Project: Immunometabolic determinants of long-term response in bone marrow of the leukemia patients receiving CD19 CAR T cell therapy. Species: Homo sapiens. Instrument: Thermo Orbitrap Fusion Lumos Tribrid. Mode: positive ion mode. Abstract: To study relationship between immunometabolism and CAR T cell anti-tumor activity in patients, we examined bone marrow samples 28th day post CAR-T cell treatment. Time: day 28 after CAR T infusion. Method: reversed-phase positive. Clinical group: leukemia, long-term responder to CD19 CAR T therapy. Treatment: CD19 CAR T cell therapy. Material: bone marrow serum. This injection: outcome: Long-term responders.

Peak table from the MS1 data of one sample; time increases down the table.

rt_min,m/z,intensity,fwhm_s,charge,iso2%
11.03,364.2331,8.6e5,15,-,-
11.03,423.2359,8.4e5,12,-,-
11.03,464.2855,8.3e5,15,-,-
11.03,577.1591,8.0e5,10,-,-
11.03,569.2929,8.0e5,5,-,-
11.03,469.2045,7.8e5,6,-,-
11.03,504.3170,7.7e5,29,-,-
11.03,385.1836,7.6e5,3,-,-
11.03,525.3038,7.0e5,6,-,-
11.03,332.1704,7.0e5,5,-,-
11.03,367.2096,6.9e5,7,-,-
11.03,446.3114,6.8e5,2,-,-
11.04,411.1993,1.8e6,8,-,-
11.04,309.1313,1.8e6,6,-,-
11.04,395.2045,1.5e6,9,-,-
11.04,295.1155,1.5e6,8,-,-
11.04,339.1416,1.4e6,8,-,-
11.04,383.2045,1.4e6,6,-,-
11.04,441.2096,1.1e6,9,-,-
11.04,455.2253,1.1e6,9,-,-
11.04,409.1836,1.0e6,15,-,-
11.04,325.1261,1.0e6,3,-,-
11.04,469.2409,9.5e5,13,-,-
11.04,294.1338,9.0e5,21,-,-
11.04,439.1939,8.8e5,6,-,-
11.04,365.1570,8.6e5,5,-,-
11.04,272.1495,8.5e5,28,-,-
11.04,479.2629,7.5e5,3,-,-
11.04,807.0556,7.3e5,4,-,-
11.04,369.1521,6.9e5,6,-,-
11.05,522.5974,4.5e6,3,-,-
11.05,431.3521,1.4e6,8,-,-
11.05,777.5326,1.2e6,3,-,-
11.05,334.2226,8.1e5,17,-,-
11.05,490.2807,8.0e5,9,-,-
11.06,126.1364,7.3e5,9,-,-
11.07,112.5195,1.1e6,6,-,-
11.07,274.1650,9.9e5,25,-,-
11.08,514.2410,2.0e6,3,-,-
11.08,597.8892,1.6e6,4,-,-
11.08,572.3780,9.8e5,9,-,-
11.08,535.2528,9.7e5,3,-,-
11.09,480.2494,5.4e6,3,-,-
11.09,190.0009,4.5e6,5,-,-
11.09,573.3859,3.3e6,5,2,-
11.09,372.7513,2.6e6,3,-,-
11.09,598.3933,2.2e6,3,-,-
11.09,479.2511,2.0e6,3,-,-
11.09,174.9568,1.6e6,3,-,-
11.09,537.8904,1.6e6,3,2,-
11.09,811.0282,1.6e6,3,2,-
11.09,214.6188,1.5e6,3,-,-
11.09,195.9777,1.2e6,2,-,-
11.09,244.1376,1.1e6,3,-,-
11.09,596.8865,1.1e6,2,-,-
11.09,223.6244,1.0e6,5,-,-
11.09,215.1179,9.7e5,4,-,-
11.09,439.3786,8.7e5,6,-,-
11.09,114.0165,8.0e5,6,-,-
11.09,158.9725,7.7e5,2,-,-
11.09,690.0213,6.4e6,2,2,-
11.09,585.3864,5.6e6,4,2,-
11.09,750.5250,5.4e6,3,2,-
11.09,683.5435,5.1e6,2,-,-
11.09,718.4793,3.9e6,3,1,-
11.09,380.2570,3.7e6,3,2,-
11.09,175.9547,3.5e6,3,-,-
11.09,239.2371,3.3e6,5,-,-
11.09,358.2443,3.1e6,3,2,-
11.09,738.5249,3.1e6,3,2,-
11.09,689.5213,2.9e6,2,-,-
11.09,429.2287,2.7e6,4,1,-
11.09,523.3830,2.6e6,2,2,-
11.09,478.3291,2.5e6,3,1,-
11.09,750.0243,2.5e6,3,-,-
11.09,762.5260,2.2e6,5,2,-
11.09,255.6455,2.1e6,5,2,-
11.09,596.3492,2.0e6,2,-,-
11.09,738.0237,1.9e6,2,-,-
11.09,191.9963,1.8e6,4,-,-
11.09,379.7574,1.7e6,3,-,-
11.09,799.0287,1.7e6,4,2,-
11.09,717.4819,1.6e6,2,-,-
11.09,442.2710,1.5e6,3,-,-
11.09,396.2184,1.4e6,2,-,-
11.09,545.8887,1.4e6,3,-,-
11.09,572.8852,1.3e6,5,-,-
11.09,224.1232,1.2e6,3,-,-
11.09,257.2475,1.1e6,5,-,-
11.09,177.9518,1.1e6,3,-,-
11.09,595.3493,1.1e6,10,-,-
11.09,456.2871,1.0e6,4,-,-
11.09,256.6431,9.5e5,3,-,-
11.09,428.2306,9.4e5,5,-,-
11.09,685.4358,8.5e5,11,-,-
11.09,964.1687,7.0e5,2,2,-
11.11,597.3869,1.6e6,4,-,-
11.11,976.6690,8.9e5,3,2,-
11.11,493.3887,8.2e5,5,-,-
11.11,762.0249,8.0e5,4,-,-
